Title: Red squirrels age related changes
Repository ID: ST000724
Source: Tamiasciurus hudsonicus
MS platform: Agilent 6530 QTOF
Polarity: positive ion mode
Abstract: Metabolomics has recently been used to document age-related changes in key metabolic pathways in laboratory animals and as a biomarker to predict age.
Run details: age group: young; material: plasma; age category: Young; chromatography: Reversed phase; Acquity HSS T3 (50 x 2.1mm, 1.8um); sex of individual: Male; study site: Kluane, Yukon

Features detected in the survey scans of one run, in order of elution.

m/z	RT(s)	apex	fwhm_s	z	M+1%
655.335	1341	5.2e3	4	1	46
778.990	1341	4.4e3	2	2	91
173.133	1341	4.3e3	5	-	-
537.809	1341	4.1e3	4	2	77
699.363	1341	3.9e3	3	1	56
494.295	1341	3.4e3	3	2	76
567.857	1341	3.2e3	2	-	-
417.753	1341	1.2e4	4	2	51
301.217	1341	9.7e3	6	1	24
787.983	1341	7.7e3	3	2	100
997.623	1341	7.1e3	3	1	52
439.191	1341	7.0e3	4	1	31
790.991	1341	4.1e3	3	2	91
540.320	1342	2.0e4	3	2	60
662.399	1342	1.0e4	3	-	-
502.296	1342	1.0e4	2	-	-
549.808	1342	4.4e3	3	-	-
800.988	1342	4.2e3	4	2	86
442.762	1342	3.6e3	3	-	-
300.642	1342	3.2e3	4	-	-
526.295	1342	9.9e3	3	-	-
301.642	1342	7.3e3	3	-	-
565.328	1342	6.4e3	5	1	50
549.333	1342	6.3e3	4	-	-
351.252	1342	4.3e3	4	-	-
534.349	1343	8.2e3	3	-	-
341.266	1343	8.0e3	3	-	-
307.197	1343	7.0e3	5	1	23
329.177	1343	6.3e3	4	-	-
349.271	1343	5.3e3	3	-	-
648.388	1343	4.2e3	3	-	-
595.375	1343	4.0e3	4	-	-
462.298	1343	3.7e3	3	-	-
586.311	1343	3.7e3	4	-	-
302.641	1343	3.5e3	4	-	-
295.262	1343	3.2e3	2	-	-
116.986	1343	3.1e3	4	-	-
184.985	1343	2.1e4	4	1	8
84.960	1343	1.7e4	4	-	-
304.655	1343	1.5e4	3	2	38
385.293	1343	1.4e4	3	1	20
321.240	1343	1.3e4	4	-	-
145.955	1343	1.0e4	4	-	-
335.256	1343	8.7e3	3	-	-
552.323	1343	8.1e3	2	2	63
99.969	1343	8.1e3	4	-	-
141.959	1343	8.0e3	4	-	-
313.642	1343	5.2e3	2	-	-
399.304	1343	4.7e3	3	-	-
577.328	1343	4.0e3	3	2	64
305.241	1343	3.2e3	3	-	-
101.965	1343	3.1e3	5	-	-
506.360	1344	1.4e4	2	-	-
309.240	1344	1.3e4	2	-	-
269.241	1344	9.3e3	3	-	-
140.995	1344	6.6e3	4	-	-
487.356	1344	5.0e3	5	-	-
142.992	1344	3.4e3	4	-	-
573.357	1344	3.4e3	3	-	-
168.983	1344	3.2e3	4	-	-
343.193	1344	1.8e4	2	1	18
542.323	1344	1.3e4	5	1	30
429.320	1344	1.3e4	3	1	21
553.326	1344	7.0e3	6	2	69
473.344	1344	6.8e3	5	1	34
281.655	1344	4.8e3	2	-	-
562.315	1344	4.5e3	4	2	45
561.311	1344	4.4e3	4	2	44
813.988	1344	3.8e3	5	2	85
289.253	1344	3.0e3	3	-	-
805.008	1345	1.1e4	5	2	101
549.316	1345	8.7e3	3	2	52
473.346	1345	7.4e3	5	1	32
548.813	1345	5.1e3	6	-	-
625.455	1345	3.4e3	2	-	-
813.998	1345	3.2e3	7	2	100
551.315	1345	1.5e4	7	2	54
810.988	1345	1.4e4	5	2	86
810.490	1345	4.3e3	7	-	-
517.368	1346	5.8e3	5	-	-
524.661	1347	5.1e3	4	-	-
354.410	1347	1.1e4	3	1	30
605.425	1347	4.6e3	3	-	-
649.452	1347	4.0e3	3	-	-
959.610	1348	1.1e4	3	1	54
780.979	1348	8.9e3	3	2	89
530.297	1348	5.1e3	3	2	56
529.797	1348	4.3e3	4	-	-
781.981	1348	4.2e3	3	-	-
693.477	1348	3.3e3	3	-	-
552.816	1348	3.0e3	3	-	-
536.371	1348	1.5e4	2	-	-
520.808	1348	1.1e4	3	-	-
290.640	1348	9.9e3	7	2	35
409.241	1348	3.0e3	2	1	39
548.369	1349	2.1e4	4	-	-
259.633	1349	9.9e3	3	2	24
288.641	1349	8.8e3	4	2	32
606.310	1349	5.2e3	6	1	48
528.327	1349	5.1e3	3	-	-
617.278	1349	4.2e3	5	-	-
558.351	1349	7.4e3	4	-	-
487.359	1349	7.4e3	8	1	33
560.315	1349	5.5e3	6	-	-
267.644	1349	3.5e3	4	-	-
288.143	1349	3.3e3	8	-	-
308.191	1350	1.0e4	4	-	-
531.380	1350	7.0e3	10	-	-
612.322	1350	5.7e3	3	1	38
602.298	1350	5.4e3	4	-	-
789.472	1350	5.3e3	3	-	-
351.251	1350	4.5e3	3	-	-
568.336	1350	4.3e3	7	-	-
394.759	1350	4.0e3	2	-	-
788.501	1350	3.1e3	3	-	-
329.245	1350	1.2e4	3	-	-
267.164	1350	8.9e3	2	-	-
307.227	1350	5.8e3	2	-	-
543.326	1350	5.0e3	7	2	43
104.107	1350	4.7e3	9	-	-
311.254	1350	3.8e3	3	-	-
289.253	1350	3.7e3	4	-	-
365.190	1350	3.7e3	2	-	-
566.334	1350	3.7e3	4	-	-
674.426	1350	3.6e3	4	-	-
438.300	1351	1.2e4	4	-	-
401.267	1351	6.0e3	2	-	-
388.760	1351	3.9e3	3	-	-
585.377	1351	3.9e3	6	-	-
989.661	1351	3.5e3	6	1	72
457.793	1351	5.3e3	3	-	-
790.001	1351	5.0e3	3	-	-
284.641	1351	4.6e3	3	-	-
793.000	1351	4.3e3	3	2	90
339.284	1351	3.7e3	4	-	-
245.227	1351	3.5e3	2	-	-
798.996	1351	3.2e3	2	2	85
794.494	1351	3.0e3	3	-	-
365.266	1352	1.6e4	4	1	22
372.312	1352	1.4e4	3	1	27
451.793	1352	1.4e4	3	2	61
263.237	1352	1.3e4	3	-	-
197.120	1352	1.3e4	3	2	30
283.642	1352	9.9e3	3	2	32
538.319	1352	9.5e3	3	2	61
304.154	1352	7.2e3	3	2	33
460.782	1352	5.3e3	3	-	-
411.208	1352	4.6e3	3	-	-
605.281	1352	4.3e3	3	-	-
282.643	1352	4.0e3	4	-	-
305.154	1352	3.9e3	3	-	-
540.324	1352	3.8e3	5	-	-
590.298	1352	3.7e3	4	-	-
490.294	1352	7.6e3	3	-	-
256.264	1352	6.6e3	3	-	-
417.299	1352	4.3e3	5	-	-
251.201	1352	3.1e3	4	-	-
831.474	1353	1.7e4	3	1	46
391.330	1353	1.1e4	3	-	-
369.350	1353	7.1e3	5	1	30
636.421	1353	3.9e3	3	-	-
99.969	1353	9.9e3	13	-	-
393.299	1353	6.9e3	6	-	-
260.658	1353	5.5e3	3	-	-
413.768	1353	4.9e3	3	2	54
101.964	1353	3.8e3	13	-	-
690.431	1353	3.7e3	3	-	-
470.800	1353	3.6e3	4	-	-
557.342	1353	3.1e3	6	-	-
333.240	1354	1.2e4	4	1	25
302.648	1354	8.7e3	3	-	-
671.403	1354	8.2e3	4	1	45
141.960	1354	7.9e3	13	-	-
567.343	1354	6.5e3	2	2	54
551.373	1354	3.7e3	3	-	-
142.990	1354	3.4e3	13	-	-
303.649	1354	3.3e3	4	-	-
399.769	1354	3.0e3	3	-	-
84.960	1354	1.9e4	13	-	-
415.283	1354	1.5e4	4	1	29
351.259	1354	1.4e4	2	-	-
349.271	1354	1.4e4	4	-	-
145.954	1354	1.1e4	13	-	-
643.403	1354	1.1e4	3	1	39
473.327	1354	7.2e3	5	1	41
879.741	1354	7.1e3	3	1	66
253.216	1354	5.3e3	3	-	-
619.436	1354	4.4e3	8	-	-
433.288	1354	4.1e3	5	-	-
301.649	1354	3.8e3	3	-	-
283.264	1354	3.5e3	5	-	-
628.320	1354	3.3e3	2	-	-
419.767	1354	3.2e3	3	-	-
323.200	1355	1.2e4	2	-	-
261.220	1355	1.0e4	4	1	22
301.214	1355	8.4e3	4	-	-
140.995	1355	8.4e3	13	-	-
159.093	1355	7.3e3	4	-	-
333.152	1355	7.3e3	3	1	23
311.260	1355	6.7e3	5	-	-
671.572	1355	6.6e3	3	-	-
463.336	1355	4.8e3	3	-	-
397.293	1355	4.6e3	2	-	-
668.397	1355	4.1e3	4	1	46
663.457	1355	4.0e3	8	-	-
461.323	1355	4.0e3	3	-	-
646.411	1355	3.9e3	6	-	-
116.986	1355	3.4e3	13	-	-
449.324	1355	3.2e3	11	-	-
459.312	1355	3.2e3	4	-	-
840.538	1355	3.4e3	4	-	-
420.775	1356	2.0e4	3	-	-
555.344	1356	6.2e3	4	2	60
858.521	1356	3.8e3	4	1	52
962.639	1356	3.5e3	4	1	74
846.551	1356	3.1e3	4	1	62
552.331	1356	1.5e4	3	2	59
464.315	1356	1.3e4	3	1	28
290.648	1356	1.1e4	4	-	-
808.031	1356	1.1e4	3	2	86
429.335	1356	7.7e3	3	-	-
291.648	1356	5.4e3	3	-	-
814.013	1356	5.2e3	2	2	84
551.335	1356	5.2e3	3	2	59
240.100	1356	4.7e3	3	-	-
809.528	1356	3.1e3	2	-	-
805.022	1357	1.2e4	3	2	92
290.650	1357	1.1e4	3	-	-
562.329	1357	5.1e3	2	-	-
289.648	1357	4.9e3	3	-	-
608.330	1357	4.9e3	3	-	-
312.160	1357	4.8e3	3	-	-
504.311	1357	1.7e4	2	1	27
408.775	1357	1.2e4	2	2	52
451.320	1357	6.6e3	7	-	-
297.278	1357	6.5e3	4	-	-
998.696	1357	5.3e3	4	-	-
522.820	1357	3.5e3	3	-	-
337.271	1358	2.1e4	7	1	22
352.180	1358	1.8e4	3	1	22
293.180	1358	1.2e4	4	-	-
443.332	1358	9.9e3	3	1	30
650.438	1358	9.6e3	4	1	46
313.274	1358	7.6e3	4	-	-
494.350	1358	6.5e3	4	-	-
614.344	1358	6.4e3	4	-	-
604.315	1358	5.8e3	5	-	-
313.151	1358	3.1e3	2	-	-
415.319	1358	1.3e4	4	1	32
437.306	1358	1.3e4	2	-	-
704.446	1358	1.1e4	4	1	52
309.242	1358	7.0e3	3	-	-
334.210	1358	4.9e3	3	-	-
516.336	1358	4.0e3	4	-	-
452.317	1358	3.8e3	4	-	-
854.550	1358	3.7e3	7	-	-
707.471	1358	3.6e3	4	-	-
350.176	1358	3.1e3	3	-	-
475.338	1359	1.4e4	4	1	31
273.666	1359	7.8e3	3	-	-
672.420	1359	7.6e3	4	-	-
575.404	1359	7.5e3	3	1	48
619.431	1359	6.9e3	4	-	-
595.401	1359	6.2e3	3	-	-
673.420	1359	5.5e3	4	1	54
424.779	1359	5.1e3	3	2	75
453.337	1359	5.0e3	3	-	-
255.231	1359	4.3e3	4	-	-
662.425	1359	4.2e3	4	-	-
495.346	1359	3.7e3	4	-	-
751.510	1359	3.0e3	3	-	-
879.741	1359	1.4e4	3	1	59
269.228	1359	1.3e4	3	-	-
671.571	1359	9.8e3	3	1	46
684.425	1359	9.3e3	3	-	-
466.327	1359	9.1e3	3	-	-
282.278	1359	9.1e3	2	-	-
382.208	1359	8.6e3	3	-	-
439.317	1359	8.6e3	2	-	-
168.982	1359	8.1e3	12	-	-
414.231	1359	7.8e3	3	-	-
671.410	1359	7.8e3	2	-	-
212.120	1359	7.4e3	3	2	26
663.447	1359	7.3e3	4	-	-
694.416	1359	5.0e3	3	-	-
676.435	1359	4.9e3	4	-	-
727.430	1359	4.7e3	3	1	63
645.422	1359	4.5e3	3	-	-
848.546	1359	4.2e3	3	1	63
74.097	1359	3.9e3	3	-	-
627.422	1359	3.7e3	2	-	-
691.425	1359	3.6e3	3	1	66
501.352	1359	3.5e3	2	-	-
677.445	1359	3.5e3	3	-	-
638.406	1359	3.5e3	2	-	-
730.456	1359	3.5e3	4	-	-
428.215	1359	3.3e3	2	-	-
700.424	1359	3.2e3	4	-	-
639.411	1359	3.0e3	3	-	-
713.422	1359	3.0e3	3	-	-
479.330	1359	3.0e3	3	-	-
643.405	1360	2.0e4	2	1	46
419.315	1360	1.7e4	2	1	30
379.283	1360	1.5e4	2	-	-
321.241	1360	1.5e4	3	-	-
397.236	1360	1.3e4	3	-	-
349.272	1360	1.2e4	3	-	-
116.054	1360	1.2e4	2	-	-
572.367	1360	1.0e4	2	-	-
439.203	1360	6.9e3	3	-	-
817.336	1360	6.7e3	2	-	-
817.498	1360	5.9e3	2	-	-
945.626	1360	5.8e3	2	-	-
123.116	1360	5.7e3	4	-	-
191.606	1360	5.5e3	2	-	-
302.223	1360	5.4e3	3	-	-
538.382	1360	5.1e3	2	-	-
870.560	1360	4.7e3	3	-	-
718.433	1360	4.6e3	3	1	64
986.643	1360	4.6e3	2	-	-
387.184	1360	4.6e3	3	-	-
432.363	1360	4.1e3	3	-	-
816.343	1360	4.1e3	3	-	-
285.221	1360	3.7e3	4	-	-
445.204	1360	3.5e3	3	-	-
462.212	1360	3.3e3	3	-	-
315.233	1360	3.1e3	3	-	-
732.448	1360	3.1e3	4	-	-
583.886	1360	1.8e4	3	2	79
550.384	1360	1.3e4	2	-	-
864.540	1360	1.1e4	3	1	62
882.521	1360	6.7e3	6	1	60
880.519	1360	3.3e3	9	-	-
583.884	1361	1.1e4	5	1	50
815.010	1361	8.9e3	5	3	96
441.759	1361	5.0e3	5	-	-
506.360	1362	4.4e3	5	-	-
290.649	1363	1.3e4	4	2	33
814.010	1363	1.0e4	5	2	90
311.162	1363	9.5e3	5	2	36
291.647	1363	5.4e3	5	-	-
815.511	1363	4.9e3	5	2	58
548.828	1363	4.5e3	3	-	-
813.007	1363	4.5e3	5	-	-
312.160	1363	3.6e3	4	-	-
550.828	1363	3.3e3	4	-	-
531.809	1363	3.3e3	3	-	-
784.002	1364	5.9e3	3	2	91
522.824	1364	5.7e3	4	-	-
622.411	1364	5.2e3	4	-	-
551.832	1364	4.0e3	5	-	-
289.649	1364	3.6e3	5	-	-
608.328	1364	3.0e3	4	-	-
619.295	1364	1.0e4	5	1	45
433.782	1364	9.0e3	2	2	52
163.148	1364	7.8e3	3	-	-
329.248	1364	7.1e3	3	1	28
965.659	1364	3.2e3	3	-	-
335.256	1365	1.7e4	4	-	-
421.783	1365	1.7e4	5	2	52
459.809	1365	1.6e4	2	2	59
374.328	1365	1.5e4	3	-	-
217.195	1365	9.7e3	3	-	-
361.169	1365	7.6e3	3	-	-
343.195	1365	5.5e3	2	-	-
545.506	1365	4.9e3	2	-	-
872.565	1365	3.6e3	6	1	47
419.317	1365	3.4e3	5	-	-
715.447	1365	3.4e3	8	-	-
717.450	1365	3.3e3	5	-	-
374.324	1365	1.5e4	4	-	-
675.479	1365	1.2e4	2	-	-
693.460	1365	1.1e4	3	1	57
676.456	1365	9.0e3	2	-	-
553.496	1365	8.5e3	2	-	-
519.343	1365	7.8e3	4	-	-
830.552	1365	7.8e3	4	1	56
263.236	1365	7.5e3	4	-	-
848.574	1365	6.8e3	3	1	54
443.311	1365	5.9e3	5	1	39
828.532	1365	5.3e3	4	1	60
677.448	1365	5.1e3	3	1	66
104.107	1365	5.0e3	5	-	-
713.429	1365	4.9e3	3	-	-
712.425	1365	4.5e3	3	-	-
690.446	1365	4.5e3	7	-	-
313.272	1365	4.4e3	4	-	-
691.451	1365	4.3e3	6	1	60
265.252	1365	3.8e3	3	-	-
714.434	1365	3.6e3	4	-	-
285.221	1365	3.6e3	3	-	-
818.528	1365	3.4e3	3	-	-
454.334	1365	3.0e3	4	-	-
542.325	1366	1.9e4	4	-	-
856.568	1366	1.9e4	3	1	50
629.440	1366	1.2e4	4	-	-
520.342	1366	1.1e4	7	1	35
718.445	1366	1.1e4	4	1	48
834.579	1366	8.1e3	3	1	50
385.277	1366	7.7e3	4	-	-
